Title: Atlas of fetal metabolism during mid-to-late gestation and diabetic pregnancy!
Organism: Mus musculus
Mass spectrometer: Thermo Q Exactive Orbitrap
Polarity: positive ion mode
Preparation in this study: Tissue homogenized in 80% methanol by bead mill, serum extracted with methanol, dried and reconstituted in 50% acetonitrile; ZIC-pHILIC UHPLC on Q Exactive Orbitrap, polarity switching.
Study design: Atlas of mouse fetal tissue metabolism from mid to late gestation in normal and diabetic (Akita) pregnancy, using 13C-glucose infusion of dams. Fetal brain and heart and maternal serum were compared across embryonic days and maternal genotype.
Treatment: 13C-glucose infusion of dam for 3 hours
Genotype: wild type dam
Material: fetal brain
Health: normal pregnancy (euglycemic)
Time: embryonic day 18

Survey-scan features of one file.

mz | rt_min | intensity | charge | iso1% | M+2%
217.9492 | 11.70 | 2.2e4 | - | - | -
545.9786 | 11.70 | 2.2e4 | - | - | -
586.9914 | 11.70 | 1.9e4 | - | - | -
581.0015 | 11.70 | 1.2e4 | - | - | -
223.0894 | 11.70 | 1.0e4 | - | - | -
205.1176 | 11.70 | 1.0e4 | - | - | -
172.1688 | 11.70 | 7.4e3 | - | - | -
226.1789 | 11.70 | 7.0e3 | - | - | -
211.8477 | 11.70 | 6.9e3 | - | - | -
245.1486 | 11.70 | 6.6e3 | - | - | -
280.9826 | 11.70 | 6.0e3 | - | - | -
218.1490 | 11.70 | 5.9e3 | - | - | -
128.0816 | 11.70 | 5.7e3 | - | - | -
142.9476 | 11.76 | 9.0e4 | - | - | -
128.9532 | 11.76 | 5.0e4 | - | - | -
188.1386 | 11.76 | 3.6e4 | - | - | -
223.9534 | 11.76 | 2.0e4 | - | - | -
562.9911 | 11.76 | 2.0e4 | - | - | -
243.1566 | 11.76 | 1.6e4 | - | - | -
585.9569 | 11.76 | 1.5e4 | - | - | -
354.0341 | 11.76 | 1.4e4 | - | - | -
281.0859 | 11.76 | 1.3e4 | - | - | -
239.9314 | 11.76 | 1.1e4 | - | - | -
161.1336 | 11.76 | 9.5e3 | - | - | -
116.1068 | 11.76 | 9.2e3 | - | - | -
219.9822 | 11.76 | 9.0e3 | - | - | -
643.9411 | 11.76 | 8.9e3 | - | - | -
161.1368 | 11.76 | 8.5e3 | - | - | -
164.1275 | 11.76 | 7.6e3 | - | - | -
161.0998 | 11.76 | 7.2e3 | - | - | -
215.0756 | 11.76 | 6.2e3 | - | - | -
204.0070 | 11.76 | 5.9e3 | - | - | -
242.9982 | 11.81 | 1.7e4 | - | - | -
198.0003 | 11.81 | 9.1e3 | - | - | -
273.9588 | 11.81 | 7.2e3 | - | - | -
274.1748 | 11.81 | 7.0e3 | - | - | -
186.9112 | 11.81 | 7.0e3 | - | - | -
242.9060 | 11.81 | 6.9e3 | - | - | -
205.0035 | 11.81 | 6.9e3 | - | - | -
271.2254 | 11.81 | 6.1e3 | - | - | -
120.9720 | 11.87 | 2.9e4 | - | - | -
162.9284 | 11.87 | 1.6e4 | - | - | -
202.9208 | 11.87 | 1.6e4 | - | - | -
254.1600 | 11.87 | 1.0e4 | - | - | -
319.1592 | 11.87 | 9.7e3 | - | - | -
197.0078 | 11.87 | 9.3e3 | - | - | -
136.9493 | 11.87 | 6.7e3 | - | - | -
354.0218 | 11.87 | 6.5e3 | - | - | -
246.2418 | 11.87 | 5.1e3 | - | - | -
164.9294 | 11.93 | 4.3e4 | - | - | -
144.9269 | 11.93 | 2.6e4 | - | - | -
220.9241 | 11.93 | 2.1e4 | - | - | -
168.9453 | 11.93 | 1.8e4 | - | - | -
274.0557 | 11.93 | 1.7e4 | - | - | -
487.2110 | 11.93 | 1.4e4 | - | - | -
222.9198 | 11.93 | 1.3e4 | - | - | -
160.1074 | 11.93 | 1.3e4 | - | - | -
180.9033 | 11.93 | 7.8e3 | - | - | -
300.2005 | 11.93 | 6.0e3 | - | - | -
142.9380 | 11.93 | 5.1e3 | - | - | -
325.1588 | 11.99 | 8.4e4 | 1 | 14 | -
256.0578 | 11.99 | 2.0e4 | - | - | -
347.1405 | 11.99 | 1.9e4 | - | - | -
203.9550 | 11.99 | 1.4e4 | - | - | -
297.9590 | 11.99 | 8.0e3 | - | - | -
277.0936 | 11.99 | 7.7e3 | - | - | -
184.8883 | 11.99 | 6.5e3 | - | - | -
239.9630 | 11.99 | 5.7e3 | - | - | -
261.1198 | 12.05 | 3.2e4 | - | - | -
186.9434 | 12.05 | 2.4e4 | - | - | -
275.0897 | 12.05 | 2.0e4 | - | - | -
197.0161 | 12.05 | 1.5e4 | - | - | -
203.0519 | 12.05 | 1.3e4 | - | - | -
162.9063 | 12.05 | 1.1e4 | - | - | -
212.0325 | 12.05 | 1.1e4 | - | - | -
226.9354 | 12.05 | 9.3e3 | - | - | -
202.0678 | 12.05 | 8.0e3 | - | - | -
193.0941 | 12.11 | 4.9e4 | - | - | -
122.0060 | 12.11 | 3.4e4 | - | - | -
209.0681 | 12.11 | 2.8e4 | - | - | -
163.0321 | 12.11 | 1.8e4 | - | - | -
405.1977 | 12.11 | 9.6e3 | - | - | -
126.0522 | 12.11 | 5.8e3 | - | - | -
203.1496 | 12.16 | 1.8e4 | - | - | -
291.0672 | 12.16 | 1.1e4 | - | - | -
250.0498 | 12.22 | 1.1e5 | 1 | 8 | -
231.0682 | 12.22 | 3.5e4 | - | - | -
84.0805 | 12.22 | 3.5e4 | - | - | -
249.0660 | 12.22 | 2.9e4 | - | - | -
445.1628 | 12.22 | 8.4e3 | - | - | -
251.1339 | 12.28 | 7.7e4 | - | - | -
209.0739 | 12.28 | 7.5e4 | - | - | -
267.1116 | 12.28 | 4.8e4 | - | - | -
289.0520 | 12.28 | 4.3e4 | - | - | -
267.0702 | 12.28 | 4.0e4 | - | - | -
226.0852 | 12.28 | 3.4e4 | - | - | -
267.0576 | 12.28 | 2.8e4 | - | - | -
266.0775 | 12.28 | 2.7e4 | - | - | -
402.1623 | 12.28 | 2.6e4 | - | - | -
300.1934 | 12.28 | 1.1e4 | - | - | -
216.0656 | 12.28 | 1.0e4 | - | - | -
315.1986 | 12.34 | 1.9e5 | - | - | -
315.1862 | 12.34 | 1.0e5 | - | - | -
337.1804 | 12.34 | 1.0e5 | - | - | -
185.0679 | 12.34 | 9.8e4 | - | - | -
340.1881 | 12.34 | 6.0e4 | - | - | -
461.2910 | 12.34 | 5.9e4 | - | - | -
210.1078 | 12.34 | 5.8e4 | - | - | -
359.1625 | 12.34 | 5.0e4 | - | - | -
337.1680 | 12.34 | 5.0e4 | - | - | -
317.2169 | 12.34 | 4.7e4 | - | - | -
331.1634 | 12.34 | 3.8e4 | - | - | -
423.1806 | 12.34 | 3.3e4 | - | - | -
207.0500 | 12.34 | 2.7e4 | - | - | -
621.3159 | 12.34 | 2.5e4 | - | - | -
306.0803 | 12.34 | 2.2e4 | - | - | -
236.1117 | 12.34 | 1.1e4 | - | - | -
345.0481 | 12.34 | 9.6e3 | - | - | -
354.2832 | 12.34 | 8.8e3 | - | - | -
147.0882 | 12.39 | 1.3e5 | - | - | -
212.1299 | 12.39 | 1.2e5 | 1 | 9 | -
152.0467 | 12.39 | 1.2e5 | - | - | -
129.1018 | 12.39 | 1.1e5 | - | - | -
212.1046 | 12.39 | 9.5e4 | - | - | -
147.1246 | 12.39 | 7.4e4 | - | - | -
147.1024 | 12.39 | 6.0e4 | - | - | -
512.1453 | 12.39 | 5.7e4 | - | - | -
260.1705 | 12.39 | 3.4e4 | - | - | -
658.2446 | 12.39 | 3.4e4 | - | - | -
636.2533 | 12.39 | 3.3e4 | - | - | -
130.1018 | 12.39 | 2.6e4 | - | - | -
112.0755 | 12.39 | 2.5e4 | - | - | -
207.0911 | 12.39 | 2.4e4 | - | - | -
652.2314 | 12.39 | 1.9e4 | - | - | -
124.0408 | 12.39 | 1.7e4 | - | - | -
186.1229 | 12.39 | 1.6e4 | - | - | -
392.2856 | 12.39 | 1.4e4 | - | - | -
288.1303 | 12.39 | 1.3e4 | - | - | -
104.0722 | 12.39 | 1.2e4 | - | - | -
447.3444 | 12.39 | 9.9e3 | - | - | -
213.0933 | 12.44 | 8.1e4 | - | - | -
204.1335 | 12.44 | 3.8e4 | - | - | -
212.0692 | 12.44 | 3.1e4 | - | - | -
712.2607 | 12.44 | 2.1e4 | - | - | -
74.0234 | 12.44 | 1.9e4 | - | - | -
638.2433 | 12.44 | 1.8e4 | - | - | -
979.3095 | 12.44 | 1.8e4 | - | - | -
212.3412 | 12.44 | 1.4e4 | - | - | -
274.2724 | 12.44 | 1.0e4 | - | - | -
147.0642 | 12.49 | 1.9e5 | - | - | -
212.1266 | 12.49 | 1.4e5 | - | - | -
935.3521 | 12.49 | 4.6e4 | - | - | -
385.2426 | 12.49 | 3.4e4 | - | - | -
130.0694 | 12.49 | 2.7e4 | - | - | -
957.3291 | 12.49 | 2.5e4 | - | - | -
710.3614 | 12.49 | 2.0e4 | - | - | -
827.1955 | 12.49 | 1.7e4 | - | - | -
216.6310 | 12.49 | 1.7e4 | - | - | -
384.2190 | 12.49 | 1.4e4 | - | - | -
139.1112 | 12.49 | 1.2e4 | - | - | -
200.1273 | 12.49 | 1.0e4 | - | - | -
111.1167 | 12.49 | 8.2e3 | - | - | -
147.1603 | 12.55 | 1.9e5 | - | - | -
276.0701 | 12.55 | 1.8e5 | 1 | 10 | -
194.0439 | 12.55 | 1.1e5 | - | - | -
286.0544 | 12.55 | 1.1e5 | 1 | 13 | -
212.0544 | 12.55 | 8.3e4 | - | - | -
258.0596 | 12.55 | 7.9e4 | - | - | -
679.2671 | 12.55 | 6.9e4 | 1 | 24 | -
353.1173 | 12.55 | 6.3e4 | - | - | -
147.0974 | 12.55 | 6.2e4 | - | - | -
212.0805 | 12.55 | 5.7e4 | - | - | -
147.1273 | 12.55 | 5.3e4 | - | - | -
811.2229 | 12.55 | 5.1e4 | 1 | 39 | -
681.0976 | 12.55 | 4.8e4 | - | - | -
533.1622 | 12.55 | 4.8e4 | - | - | -
986.1919 | 12.55 | 4.3e4 | 1 | 50 | -
212.1761 | 12.55 | 4.0e4 | - | - | -
130.0492 | 12.55 | 3.9e4 | - | - | -
235.1164 | 12.55 | 3.4e4 | - | - | -
73.9023 | 12.55 | 3.3e4 | - | - | -
240.0491 | 12.55 | 3.1e4 | - | - | -
643.1429 | 12.55 | 3.1e4 | - | - | -
80.5181 | 12.55 | 2.7e4 | - | - | -
326.0884 | 12.55 | 2.7e4 | - | - | -
367.1328 | 12.55 | 2.2e4 | - | - | -
212.1222 | 12.55 | 2.2e4 | - | - | -
290.2675 | 12.55 | 2.0e4 | - | - | -
129.0169 | 12.55 | 2.0e4 | - | - | -
813.2085 | 12.55 | 2.0e4 | - | - | -
621.1905 | 12.55 | 1.8e4 | - | - | -
166.0490 | 12.55 | 1.7e4 | - | - | -
171.0877 | 12.55 | 1.0e4 | - | - | -
151.0860 | 12.55 | 1.0e4 | - | - | -
348.0701 | 12.55 | 1.0e4 | - | - | -
222.0387 | 12.55 | 1.0e4 | - | - | -
216.1223 | 12.55 | 9.8e3 | - | - | -
309.1639 | 12.55 | 9.3e3 | - | - | -
394.1871 | 12.55 | 8.4e3 | - | - | -
425.1380 | 12.61 | 1.5e5 | 1 | 19 | -
